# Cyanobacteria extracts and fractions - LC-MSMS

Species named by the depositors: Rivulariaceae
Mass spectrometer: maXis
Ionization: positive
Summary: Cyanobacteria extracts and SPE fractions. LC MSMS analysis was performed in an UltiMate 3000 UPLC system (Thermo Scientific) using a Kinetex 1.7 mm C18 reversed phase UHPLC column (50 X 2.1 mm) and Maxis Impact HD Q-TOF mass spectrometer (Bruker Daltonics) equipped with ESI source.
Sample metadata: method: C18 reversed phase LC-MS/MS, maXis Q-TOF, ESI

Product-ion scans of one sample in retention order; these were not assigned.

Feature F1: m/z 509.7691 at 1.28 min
114.0643=386
120.0563=81
142.0634=167
150.0691=999
174.1074=106
215.0983=101
220.1189=130
283.1331=87
308.1104=88
348.6843=243
412.2210=178
486.7606=78
495.7675=216
496.2735=108

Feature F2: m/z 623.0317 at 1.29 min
289.9309=57
331.9442=87
351.9513=74
393.9642=163
413.9701=97
415.9660=111
455.9837=165
457.9794=60
475.9898=174
477.9848=285
540.0037=781
541.0075=96
558.0151=266
623.0318=999

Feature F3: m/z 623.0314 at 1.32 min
289.9312=58
331.9448=115
351.9520=86
393.9641=198
413.9718=140
415.9656=119
455.9833=190
457.9775=55
475.9900=208
477.9857=340
540.0038=889
541.0068=109
558.0156=300
623.0318=999

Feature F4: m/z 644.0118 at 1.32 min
243.1171=50
331.1775=57
341.2014=64
385.1996=48
435.9753=49
602.0197=143
603.0341=87
622.0271=66
644.0096=999

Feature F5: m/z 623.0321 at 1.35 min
289.9312=56
331.9440=97
351.9520=73
393.9633=185
413.9713=132
415.9666=120
455.9827=175
457.9787=52
475.9898=188
477.9852=339
540.0035=847
541.0067=103
558.0151=284
623.0316=999

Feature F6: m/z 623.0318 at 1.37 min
289.9323=49
331.9442=104
351.9523=75
393.9634=181
413.9709=120
415.9662=118
455.9834=163
457.9804=57
475.9902=180
477.9860=339
540.0042=821
541.0057=103
558.0157=312
623.0319=999

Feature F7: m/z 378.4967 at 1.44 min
130.9772=94
162.8991=90
162.9561=75
217.1028=58
247.9180=86
311.1780=95
339.1836=999
340.1957=79
357.2017=99

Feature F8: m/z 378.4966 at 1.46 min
130.9772=58
133.9482=85
136.9530=58
162.9526=118
180.9617=70
188.8959=76
250.9346=57
297.9772=63
321.1862=68
329.1863=54
338.9024=55
339.1830=999
340.1898=112
357.1957=125

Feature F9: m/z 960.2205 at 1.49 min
339.1845=623
340.1884=105
341.1999=439
342.2012=64
357.1937=72
622.0341=43
644.0130=999
645.0216=211

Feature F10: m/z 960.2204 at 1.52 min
339.1837=491
340.1871=118
341.1983=262
342.2034=54
343.2051=44
357.1960=63
622.0247=51
644.0104=999
645.0069=145

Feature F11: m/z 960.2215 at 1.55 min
339.1843=659
340.1908=176
341.1964=311
342.2062=43
357.1976=57
622.0313=46
644.0110=999
645.0108=184

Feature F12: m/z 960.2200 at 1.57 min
339.1823=448
340.1895=81
341.1998=293
342.2035=55
343.2163=67
357.1966=91
358.1953=48
644.0103=999
645.0179=95

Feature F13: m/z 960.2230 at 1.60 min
299.0521=46
339.1845=693
340.1887=189
341.2013=590
343.2168=68
357.1954=103
644.0135=999
645.0157=122

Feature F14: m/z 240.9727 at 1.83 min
84.9305=999
102.9419=75
105.0428=48
132.9505=49
134.9543=158
136.9114=46
138.9868=56
147.9272=45
158.9546=47
162.9535=362
178.9431=47
180.9639=263
182.9614=47
198.9745=62

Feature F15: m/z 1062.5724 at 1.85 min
341.2103=34
420.1837=49
508.2791=30
644.0084=54
1044.5659=143
1045.5681=134
1046.5818=53
1059.2562=27
1060.2587=65
1062.5651=999

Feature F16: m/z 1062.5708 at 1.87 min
150.0688=18
158.9399=21
334.1586=22
339.1890=24
420.1857=43
644.0164=19
1044.5593=103
1045.5580=72
1046.5601=37
1059.2474=27
1060.2683=25
1060.4841=18
1062.5717=999

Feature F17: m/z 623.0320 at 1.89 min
289.9305=55
331.9435=112
351.9522=77
393.9642=189
413.9709=120
415.9667=115
455.9825=180
457.9792=51
475.9896=185
477.9853=321
540.0043=837
541.0055=93
558.0160=269
623.0322=999

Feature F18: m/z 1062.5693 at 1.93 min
158.9420=29
168.0817=27
310.1358=23
339.1781=21
420.1846=24
644.0108=23
1000.5254=23
1044.5591=143
1045.5588=93
1046.5675=40
1058.4303=20
1059.5073=22
1060.2618=36
1062.5719=999

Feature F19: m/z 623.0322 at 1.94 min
289.9323=58
331.9443=105
351.9519=64
393.9638=194
413.9708=123
415.9669=130
455.9824=170
457.9776=50
475.9897=186
477.9858=340
540.0043=881
541.0064=100
558.0146=281
623.0317=999

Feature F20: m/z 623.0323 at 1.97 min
289.9310=53
331.9443=94
351.9502=76
393.9637=174
413.9697=117
415.9663=113
455.9831=159
457.9781=44
475.9908=198
477.9855=290
540.0042=822
541.0067=100
558.0157=253
623.0319=999

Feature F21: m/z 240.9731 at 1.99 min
84.9305=999
102.9420=84
134.9554=95
162.9530=340
180.9650=393
198.9796=44

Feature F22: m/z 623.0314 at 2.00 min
289.9311=61
331.9445=89
351.9525=63
393.9631=176
413.9705=114
415.9668=110
455.9818=145
457.9799=54
475.9903=171
477.9850=306
540.0045=838
541.0069=101
558.0155=262
623.0315=999

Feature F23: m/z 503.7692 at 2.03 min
112.0607=68
114.0659=154
120.0561=90
142.0641=164
150.0700=999
151.0728=76
178.0687=100
268.1187=76
277.1332=63
297.1522=62
325.1484=61
341.6862=59
430.2317=63
433.2277=127

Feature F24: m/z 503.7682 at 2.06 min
114.0632=121
120.0563=120
142.0617=87
150.0701=999
151.0717=67
206.0644=102
240.1334=100
249.1481=61
268.1171=90
295.1502=85
341.6968=119
359.6944=61
415.2264=82
430.2315=85

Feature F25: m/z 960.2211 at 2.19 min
339.1837=623
340.1871=223
341.1978=505
342.2009=55
343.1739=49
343.2102=49
357.1956=102
358.2071=71
359.0182=54
622.0187=60
644.0103=999
645.0110=174

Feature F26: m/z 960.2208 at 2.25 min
158.9423=47
339.1840=622
340.1889=65
341.1984=423
342.1964=95
357.1991=99
644.0111=999
645.0103=85

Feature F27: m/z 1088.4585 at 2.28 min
215.1003=166
227.9866=226
229.9837=220
243.0986=499
436.2491=82
498.0996=555
499.1049=162
500.0973=501
501.0970=137
1068.4459=722
1069.4540=454
1070.4495=999
1071.4504=445
1072.4537=127

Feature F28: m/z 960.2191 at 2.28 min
82.9918=55
281.0370=55
339.1850=660
340.1852=93
341.2011=274
343.2103=53
358.2044=48
644.0120=999
645.0171=101

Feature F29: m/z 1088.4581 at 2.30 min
215.1002=271
227.9858=266
229.9832=315
243.0988=699
498.0965=879
499.1001=274
500.0989=800
1068.4489=999
1069.4490=633
1070.4465=969
1071.4486=652
1072.4440=244
1086.4583=138
1088.4568=133

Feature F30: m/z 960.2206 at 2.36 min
337.1730=48
339.1854=404
340.1876=102
341.2000=212
342.2011=88
357.1957=117
409.2023=57
644.0129=999
645.0140=104
